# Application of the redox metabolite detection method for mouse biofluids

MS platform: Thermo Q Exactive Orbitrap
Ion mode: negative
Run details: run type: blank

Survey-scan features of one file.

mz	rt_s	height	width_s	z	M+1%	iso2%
154.947	979	7.1e4	134	-	-	-
96.977	980	5.3e4	6	-	-	-
112.986	980	4.4e4	229	-	-	-
227.071	980	3.0e4	14	-	-	-
90.971	982	2.4e5	20	-	-	-
121.030	985	3.5e5	17	-	-	-
169.087	986	4.7e4	15	-	-	-
119.050	988	5.0e4	217	-	-	-
96.977	989	7.0e4	8	-	-	-
94.981	991	1.8e6	134	-	-	-
94.993	991	2.9e5	15	-	-	-
91.022	994	1.2e6	24	-	-	-
414.846	994	3.7e4	14	-	-	-
143.108	996	8.2e5	30	-	-	-
122.968	996	1.7e5	53	-	-	-
221.182	999	3.0e4	15	-	-	-
89.024	1000	2.7e5	17	-	-	-
153.092	1000	3.0e4	222	-	-	-
221.182	1003	2.9e4	23	-	-	-
96.977	1006	5.5e4	9	-	-	-
93.019	1006	4.1e4	12	-	-	-
90.971	1011	2.3e5	18	-	-	-
232.925	1011	3.3e4	10	-	-	-
94.993	1012	3.2e5	18	-	-	-
80.965	1012	1.2e5	74	-	-	-
138.020	1012	1.1e5	112	-	-	-
169.087	1012	4.5e4	30	-	-	-
134.047	1012	3.0e4	9	-	-	-
185.118	1018	3.6e4	94	-	-	-
94.993	1021	3.6e5	9	-	-	-
252.944	1023	2.9e4	21	-	-	-
121.030	1024	3.3e5	97	-	-	-
332.897	1024	4.6e4	89	-	-	-
232.937	1029	3.7e4	58	-	-	-
392.864	1030	3.4e4	46	1	20	-
315.885	1030	3.0e4	6	-	-	-
406.903	1033	9.1e4	226	-	-	-
221.182	1035	3.2e4	10	-	-	-
143.108	1036	8.3e5	14	-	-	-
96.977	1036	4.7e4	5	-	-	-
336.868	1038	5.2e4	195	1	22	-
394.966	1038	3.1e4	4	-	-	-
94.993	1039	3.6e5	17	-	-	-
314.886	1039	1.5e5	180	-	-	-
91.022	1041	1.3e6	21	-	-	-
93.035	1041	1.9e5	183	1	6	-
117.056	1042	3.0e4	124	-	-	-
135.971	1045	3.3e5	15	-	-	-
394.965	1045	2.5e5	3	-	-	-
100.986	1045	2.5e5	175	-	-	-
110.025	1045	1.7e5	323	-	-	-
138.020	1045	1.2e5	65	-	-	-
265.148	1045	5.9e4	3	-	-	-
328.925	1047	2.3e5	229	-	-	-
90.971	1047	2.2e5	9	-	-	-
87.009	1050	6.5e4	74	-	-	-
143.108	1053	7.7e5	20	-	-	-
94.993	1053	3.7e5	12	-	-	-
89.024	1053	2.5e5	14	-	-	-
298.046	1053	3.6e4	24	-	-	-
394.966	1054	7.1e4	3	1	17	-
175.025	1054	3.1e4	27	-	-	-
96.977	1056	6.6e4	8	-	-	-
169.087	1057	4.2e4	27	-	-	-
94.993	1059	3.6e5	6	-	-	-
251.947	1060	3.5e4	26	-	-	-
394.965	1062	1.0e5	3	-	-	-
112.040	1062	2.8e4	30	-	-	-
115.040	1063	1.3e5	193	-	-	-
158.909	1063	3.8e4	35	-	-	-
169.087	1063	3.6e4	23	-	-	-
156.908	1065	1.1e5	32	-	-	-
160.910	1065	3.9e4	44	-	-	-
94.993	1068	4.0e5	11	-	-	-
89.024	1069	2.6e5	12	-	-	-
168.961	1069	3.8e4	137	-	-	-
96.977	1071	6.1e4	6	-	-	-
91.022	1072	1.1e6	9	-	-	-
80.965	1075	1.1e5	8	-	-	-
94.993	1077	4.2e5	8	-	-	-
135.030	1077	1.9e5	109	-	-	-
354.879	1077	8.4e4	75	-	-	-
394.966	1077	4.6e4	5	-	-	-
220.936	1077	3.7e4	8	-	-	-
89.024	1078	2.6e5	17	-	-	-
90.971	1078	2.5e5	8	-	-	-
105.019	1078	1.1e5	169	-	-	-
329.925	1078	4.4e4	30	-	-	-
129.092	1081	1.7e5	9	-	-	-
115.076	1083	4.3e5	32	-	-	-
91.022	1085	1.2e6	15	-	-	-
143.108	1085	7.6e5	9	-	-	-
90.971	1086	2.2e5	14	-	-	-
250.948	1088	2.7e5	211	-	-	-
394.966	1091	1.3e5	3	-	-	-
169.087	1092	4.0e4	12	-	-	-
96.977	1094	6.2e4	5	-	-	-
98.025	1095	6.1e4	47	-	-	-
121.030	1097	3.2e5	12	-	-	-
96.977	1098	5.0e4	6	-	-	-
